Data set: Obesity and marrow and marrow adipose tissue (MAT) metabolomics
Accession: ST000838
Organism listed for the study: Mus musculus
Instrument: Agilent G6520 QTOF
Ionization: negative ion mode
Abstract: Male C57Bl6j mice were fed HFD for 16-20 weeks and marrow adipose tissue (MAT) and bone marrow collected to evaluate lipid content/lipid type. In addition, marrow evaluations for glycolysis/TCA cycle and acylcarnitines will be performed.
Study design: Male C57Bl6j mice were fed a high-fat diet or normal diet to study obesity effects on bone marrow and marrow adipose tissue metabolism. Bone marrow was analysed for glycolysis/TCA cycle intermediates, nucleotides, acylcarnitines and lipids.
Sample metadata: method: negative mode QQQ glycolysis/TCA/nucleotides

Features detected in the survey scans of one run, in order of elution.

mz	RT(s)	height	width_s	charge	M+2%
374.766	317	2.3e3	90	-	-
262.903	317	2.0e3	52	-	-
789.465	317	1.9e3	31	-	-
906.372	317	1.7e3	22	-	-
542.629	318	4.6e3	84	-	-
610.596	318	3.7e3	62	-	-
482.673	318	3.5e3	91	-	-
821.434	318	3.1e3	8	-	-
660.546	318	2.7e3	52	-	-
274.880	318	2.4e3	79	-	-
422.717	318	2.1e3	79	-	-
649.617	318	2.0e3	5	-	-
378.824	318	1.9e3	29	-	-
1062.249	319	2.0e3	12	-	-
937.359	319	1.7e3	14	-	-
768.464	320	3.0e3	12	-	-
135.044	320	2.3e3	47	-	-
290.850	320	2.3e3	74	-	-
215.039	320	2.0e3	10	-	-
176.012	320	1.8e3	21	-	-
424.713	321	3.9e3	89	-	-
672.546	321	2.8e3	20	-	-
486.666	321	2.7e3	84	-	-
496.734	321	1.8e3	25	-	-
651.627	321	1.7e3	10	-	-
907.397	321	1.7e3	27	-	-
308.795	322	2.7e3	115	-	-
366.754	322	2.4e3	91	-	-
672.534	322	2.4e3	16	-	-
324.852	322	2.2e3	110	-	-
286.943	322	2.2e3	32	-	-
820.455	322	2.0e3	7	-	-
310.791	322	1.9e3	124	-	-
878.413	322	1.8e3	21	-	-
498.725	322	1.8e3	21	-	-
849.395	322	1.7e3	11	-	-
778.462	323	3.6e3	50	-	-
707.583	323	1.7e3	23	-	-
1121.226	323	1.6e3	7	-	-
704.552	323	1.6e3	16	-	-
